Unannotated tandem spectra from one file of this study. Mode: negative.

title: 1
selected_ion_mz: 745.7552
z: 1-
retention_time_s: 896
x: [78.958,96.970,176.936,194.947,198.918,216.929,241.863,282.014,408.866,515.625,680.311]
rel_int: [17,100,23,13,21,27,11,14,13,12,16]

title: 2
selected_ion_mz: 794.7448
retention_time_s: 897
x: [68.947,78.959,96.969,162.930,176.936,194.946,216.928,464.787,526.746,533.120,544.754,562.768,580.777,598.780]
rel_int: [14,21,88,16,33,19,19,65,100,17,65,92,81,34]

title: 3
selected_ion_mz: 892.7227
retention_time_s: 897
x: [78.959,96.970,148.916,176.936,194.946,198.918,216.928,464.790,526.747,537.257,544.756,562.766,580.779,598.787]
rel_int: [11,65,11,17,21,18,17,14,22,12,100,15,24,90]

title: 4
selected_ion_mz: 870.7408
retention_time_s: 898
x: [93.856,93.942,96.970,113.061,176.936,194.947,216.927,442.805,460.816,478.828,569.364,576.807,632.169]
rel_int: [14,12,100,14,69,82,16,64,80,69,15,30,15]

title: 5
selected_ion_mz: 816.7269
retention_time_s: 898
x: [78.959,87.867,96.970,106.989,121.006,166.064,198.917,248.207,532.724,541.511,548.725,566.736,584.749,646.714]
rel_int: [40,25,100,23,25,22,27,25,24,24,34,50,38,26]

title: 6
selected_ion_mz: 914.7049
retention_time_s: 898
x: [96.969,191.192,213.107,323.711,551.067,566.742,584.747,602.758,620.768,700.731]
rel_int: [66,28,26,32,36,100,66,64,41,54]

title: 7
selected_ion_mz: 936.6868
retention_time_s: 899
x: [71.913,78.959,96.970,118.969,150.078,176.936,258.905,571.523,704.715]
rel_int: [51,83,100,58,65,67,58,68,90]

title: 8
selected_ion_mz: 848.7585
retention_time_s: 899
x: [75.070,80.021,82.868,96.970,144.059,161.070,176.936,194.947,330.393,400.327,420.823,456.846,707.023,801.595]
rel_int: [18,14,16,69,19,17,30,77,17,17,25,100,17,18]

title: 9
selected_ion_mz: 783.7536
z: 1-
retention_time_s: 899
x: [59.893,78.959,96.970,147.965,176.936,194.947,216.928,378.878,499.054]
rel_int: [8,15,100,10,53,22,12,12,11]

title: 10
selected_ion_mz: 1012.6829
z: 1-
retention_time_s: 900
x: [78.959,109.131,471.912,541.091,584.751,620.778,654.378,700.732,718.750,814.756]
rel_int: [61,48,53,56,65,78,51,68,100,61]

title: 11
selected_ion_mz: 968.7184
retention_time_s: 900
x: [83.111,96.970,176.936,194.947,253.848,432.677,432.738,460.819,478.826,539.536,544.475,576.804,676.831,873.002]
rel_int: [20,100,79,70,18,18,21,35,29,22,20,100,25,21]

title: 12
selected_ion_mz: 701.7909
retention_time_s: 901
x: [78.959,96.970,176.936,194.947,216.929,415.441,499.892,522.572,543.410]
rel_int: [13,100,59,80,15,12,14,11,12]

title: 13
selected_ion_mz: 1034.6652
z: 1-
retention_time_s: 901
x: [78.959,160.992,390.160,668.688,686.691]
rel_int: [76,54,52,59,100]

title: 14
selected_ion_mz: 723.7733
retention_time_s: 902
x: [73.105,78.958,96.970,98.877,156.161,176.936,194.947,214.879,348.375,560.496]
rel_int: [9,12,100,8,9,45,46,8,11,10]

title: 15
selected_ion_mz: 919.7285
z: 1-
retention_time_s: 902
x: [65.909,71.936,78.959,96.970,117.867,176.936,194.947,216.929,698.434,741.606,767.226]
rel_int: [12,12,13,100,11,63,69,19,15,28,17]

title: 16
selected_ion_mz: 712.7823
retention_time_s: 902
x: [96.970,176.936,194.947,216.929,343.136,358.052,380.800,449.530,624.667]
rel_int: [100,50,52,12,9,8,8,9,8]

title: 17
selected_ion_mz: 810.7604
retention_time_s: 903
x: [93.073,96.970,176.936,194.946,216.928,272.018,442.479,449.339,534.993,674.504]
rel_int: [11,53,55,100,11,10,11,11,11,12]

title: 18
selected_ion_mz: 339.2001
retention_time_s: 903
x: [78.930,78.959,96.970,216.930,302.872,339.200]
rel_int: [2,2,2,2,3,100]

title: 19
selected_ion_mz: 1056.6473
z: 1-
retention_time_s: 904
x: [87.861,93.935,96.970,97.941,111.959,186.232,244.046,317.951,338.403,917.272,1035.459]
rel_int: [79,73,100,69,62,68,78,74,79,93,100]

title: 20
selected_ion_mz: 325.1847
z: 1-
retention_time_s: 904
x: [93.871,108.131,113.144,168.931,183.013,202.210,325.185]
rel_int: [1,1,1,1,3,1,100]

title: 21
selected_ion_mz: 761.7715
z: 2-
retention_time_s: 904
x: [176.936,194.947,216.929,236.274,541.999,686.695,704.706,722.711,740.733,838.707,858.908,936.697,1221.398,1338.702]
rel_int: [64,100,11,10,9,47,34,14,50,63,11,11,11,13]

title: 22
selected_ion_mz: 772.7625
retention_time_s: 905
x: [96.970,176.936,194.947,216.928,424.796,442.806,460.819,478.829,522.770,540.784,557.647,558.799,576.804,731.021]
rel_int: [58,16,51,17,33,100,54,68,27,14,9,10,16,8]

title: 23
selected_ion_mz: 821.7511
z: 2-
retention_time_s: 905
x: [176.936,194.946,216.928,342.095,443.020,539.577,744.709,762.714,842.675,860.696,958.669,1051.241,1556.252,1567.783]
rel_int: [67,100,21,14,16,14,19,47,24,27,78,20,21,18]

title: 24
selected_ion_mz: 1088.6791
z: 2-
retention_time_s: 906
x: [176.935,194.948,202.698,495.854,534.878,539.192,580.775,598.787,613.818,647.776,696.765,1426.459,1677.935]
rel_int: [23,25,15,20,23,22,29,100,24,93,90,33,25]

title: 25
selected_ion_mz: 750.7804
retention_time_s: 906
x: [78.959,96.970,122.889,176.936,194.947,216.929,318.877,336.888,402.815,420.828,438.835,456.847,745.539]
rel_int: [9,40,5,23,51,20,24,13,6,44,52,100,7]

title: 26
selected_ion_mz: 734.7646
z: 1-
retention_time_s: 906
x: [58.888,78.959,96.970,176.936,194.947,198.918,216.929,233.074]
rel_int: [10,15,100,53,26,17,20,12]

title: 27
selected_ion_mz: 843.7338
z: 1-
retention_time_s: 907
x: [96.970,99.854,173.806,176.936,194.948,216.928,481.411,567.153,658.364]
rel_int: [100,16,20,19,31,31,18,18,20]

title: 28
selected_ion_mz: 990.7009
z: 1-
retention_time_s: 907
x: [96.970,141.999,176.937,194.947,198.919,544.756,580.776,598.785]
rel_int: [36,19,22,38,15,32,24,100]

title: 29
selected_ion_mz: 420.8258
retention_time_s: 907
x: [80.965,105.046,172.070,231.236]
rel_int: [100,23,23,22]

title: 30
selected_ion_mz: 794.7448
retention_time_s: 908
x: [96.969,176.935,198.918,216.929,442.806,464.786,511.357,526.741,544.755,562.767,569.175,580.778,598.785,705.568]
rel_int: [100,25,28,24,14,16,15,64,82,31,18,54,22,16]

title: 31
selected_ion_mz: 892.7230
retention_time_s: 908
x: [96.970,176.936,194.946,198.918,216.929,220.191,287.222,464.791,526.746,544.754,562.766,580.776,598.789,664.869]
rel_int: [90,27,22,18,23,17,20,24,62,76,37,90,100,19]

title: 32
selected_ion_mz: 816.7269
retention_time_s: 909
x: [74.982,78.959,96.970,494.130,566.739,584.749,605.906]
rel_int: [22,29,100,22,34,45,23]

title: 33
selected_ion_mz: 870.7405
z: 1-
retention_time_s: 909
x: [96.969,176.936,194.946,216.929,410.020,442.809,460.818,473.811,478.830,558.787,576.805]
rel_int: [80,63,100,20,16,23,70,17,33,24,72]

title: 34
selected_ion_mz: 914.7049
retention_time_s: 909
x: [78.959,96.970,194.946,194.968,566.739,584.751,620.770,646.701,773.691]
rel_int: [21,96,28,16,100,37,27,25,20]

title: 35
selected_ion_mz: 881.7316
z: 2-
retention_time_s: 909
x: [129.234,160.261,176.936,194.947,216.928,295.178,312.400,312.597,328.499,587.792,846.657,980.633,1060.656,1296.992]
rel_int: [9,13,71,100,28,15,15,13,14,32,22,54,22,23]

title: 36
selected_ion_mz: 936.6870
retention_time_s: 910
x: [86.017,96.970,599.229,610.633,668.682,686.692,704.701,739.068]
rel_int: [18,100,28,22,32,34,28,28]

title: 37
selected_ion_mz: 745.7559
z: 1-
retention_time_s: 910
x: [56.014,78.959,96.970,137.883,166.199,170.801,176.935,194.946,198.919,216.929,498.869,684.925]
rel_int: [10,11,100,12,12,11,15,22,39,22,12,11]

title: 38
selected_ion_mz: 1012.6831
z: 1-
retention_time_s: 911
x: [78.959,91.993,96.970,108.063,127.840,178.102,311.235,349.389,584.750,621.893,718.754,796.956,855.138]
rel_int: [63,42,100,50,42,50,55,44,72,50,66,60,51]

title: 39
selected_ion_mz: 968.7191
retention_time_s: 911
x: [92.010,96.970,116.122,125.966,176.936,194.946,295.748,460.821,478.827,576.808,678.201]
rel_int: [14,68,13,13,48,50,12,18,16,100,17]

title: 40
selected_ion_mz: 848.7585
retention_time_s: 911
x: [81.882,96.970,176.936,194.947,209.800,216.929,420.827,438.833,456.844,493.237,538.795,588.643,732.072,806.216]
rel_int: [14,36,22,61,16,16,20,22,100,18,18,17,18,19]

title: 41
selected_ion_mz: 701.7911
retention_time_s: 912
x: [73.063,78.959,91.867,96.970,172.035,176.936,194.947,208.957,281.088,293.847,305.061,355.197]
rel_int: [13,15,13,92,13,69,100,12,14,12,12,12]

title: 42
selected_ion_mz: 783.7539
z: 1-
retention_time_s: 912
x: [78.959,96.969,135.122,176.936,194.947,274.948,485.748,540.804]
rel_int: [10,100,11,13,25,11,12,12]

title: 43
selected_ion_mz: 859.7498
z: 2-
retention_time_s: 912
x: [176.936,194.947,309.446,463.162,556.151,704.707,722.724,722.903,740.724,838.709,905.048,936.682,986.926,1683.252]
rel_int: [57,95,13,12,17,23,18,18,29,100,16,52,18,18]

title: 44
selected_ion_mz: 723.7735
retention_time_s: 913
x: [63.926,64.884,78.959,96.970,176.936,194.947,217.117,242.230,548.777]
rel_int: [10,7,14,100,39,59,9,10,9]

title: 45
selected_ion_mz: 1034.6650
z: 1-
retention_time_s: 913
x: [96.969,194.945,407.081,570.334,613.126,630.162]
rel_int: [69,75,79,100,88,94]

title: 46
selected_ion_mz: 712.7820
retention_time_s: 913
x: [67.900,78.959,91.885,96.970,149.903,176.936,194.947,216.928,279.200,404.112,550.047]
rel_int: [8,19,8,100,11,74,88,12,9,10,10]

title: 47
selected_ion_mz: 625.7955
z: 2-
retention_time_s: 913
x: [91.325,96.970,176.937,194.947,198.919,216.928,218.303,300.669,318.876,690.666,708.689,770.637,806.657,959.851]
rel_int: [13,100,52,44,17,17,8,10,8,14,12,8,8,8]

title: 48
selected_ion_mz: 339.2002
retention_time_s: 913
x: [78.959,96.970,147.836,302.871,339.201]
rel_int: [4,3,2,4,100]

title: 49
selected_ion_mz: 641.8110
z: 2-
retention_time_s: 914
x: [96.970,148.399,176.936,194.947,216.928,478.829,526.738,544.758,562.766,580.776,598.787,696.765,713.257,822.275]
rel_int: [76,9,59,100,17,10,10,31,34,35,49,47,10,9]

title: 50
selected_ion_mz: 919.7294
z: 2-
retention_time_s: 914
x: [146.645,176.936,187.309,194.947,197.154,216.928,248.860,332.315,410.604,514.142,576.804,822.311,860.686,958.665]
rel_int: [12,27,11,100,12,19,12,15,13,16,62,16,56,66]

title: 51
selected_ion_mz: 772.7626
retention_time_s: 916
x: [78.959,96.970,176.936,194.947,216.928,318.877,424.796,438.837,442.807,460.816,478.829,522.770,558.792,576.807]
rel_int: [10,41,32,32,7,7,46,6,100,61,65,11,24,23]

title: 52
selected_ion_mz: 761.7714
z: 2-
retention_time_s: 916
x: [176.936,177.300,194.947,343.919,467.905,555.210,686.703,704.707,722.719,740.731,754.928,820.698,838.707,905.039]
rel_int: [58,9,100,9,9,9,15,26,11,34,10,12,66,10]

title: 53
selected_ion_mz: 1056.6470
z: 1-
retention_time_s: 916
x: [238.731,330.264,643.821,690.679,708.673,792.824,978.569]
rel_int: [83,82,95,100,100,89,95]

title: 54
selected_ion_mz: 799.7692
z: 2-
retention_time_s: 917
x: [176.936,194.947,204.725,216.930,335.078,386.136,530.748,588.912,620.766,696.759,700.730,718.748,816.728,1083.308]
rel_int: [38,100,17,19,16,18,16,16,26,24,30,90,75,21]

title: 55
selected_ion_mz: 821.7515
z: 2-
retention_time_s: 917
x: [176.935,194.947,216.927,340.220,433.012,562.884,726.689,744.698,762.710,803.985,824.670,860.694,958.666,1098.478]
rel_int: [45,100,14,11,11,11,14,17,18,15,17,48,69,15]

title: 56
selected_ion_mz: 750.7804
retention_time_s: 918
x: [96.969,176.936,187.793,194.947,198.918,216.928,318.877,336.886,402.814,420.824,438.836,456.848,509.768,530.579]
rel_int: [39,25,6,29,5,9,19,6,9,47,37,100,6,6]

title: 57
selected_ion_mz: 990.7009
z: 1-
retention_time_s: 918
x: [96.970,156.039,176.936,183.821,194.946,216.928,526.732,544.757,562.761,566.027,580.773,598.791,851.754]
rel_int: [28,18,20,16,19,19,16,23,18,16,24,100,17]

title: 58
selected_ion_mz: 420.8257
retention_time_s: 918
x: [59.928,80.965,117.079,121.011,232.070]
rel_int: [19,100,19,18,22]

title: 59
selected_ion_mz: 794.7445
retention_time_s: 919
x: [58.967,96.970,176.936,194.946,198.919,216.928,366.902,464.787,526.745,544.757,562.768,580.778,598.793]
rel_int: [12,100,27,19,24,35,16,59,99,89,62,59,26]

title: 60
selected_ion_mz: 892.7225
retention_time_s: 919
x: [96.970,176.936,216.929,245.963,325.850,464.782,544.755,580.776,598.786]
rel_int: [74,22,17,14,12,17,56,27,100]

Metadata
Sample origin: Homo sapiens
Instrument: Thermo Q Exactive Orbitrap
Sample: strain: LNCaP AI; method: negative polarity, reversed-phase C18; extract: butanol-methanol (1:1); material: LNCaP AI cells; chromatography: Reversed phase; Acquity CSH C18 (100 x 2.1mm, 1.7um)
Data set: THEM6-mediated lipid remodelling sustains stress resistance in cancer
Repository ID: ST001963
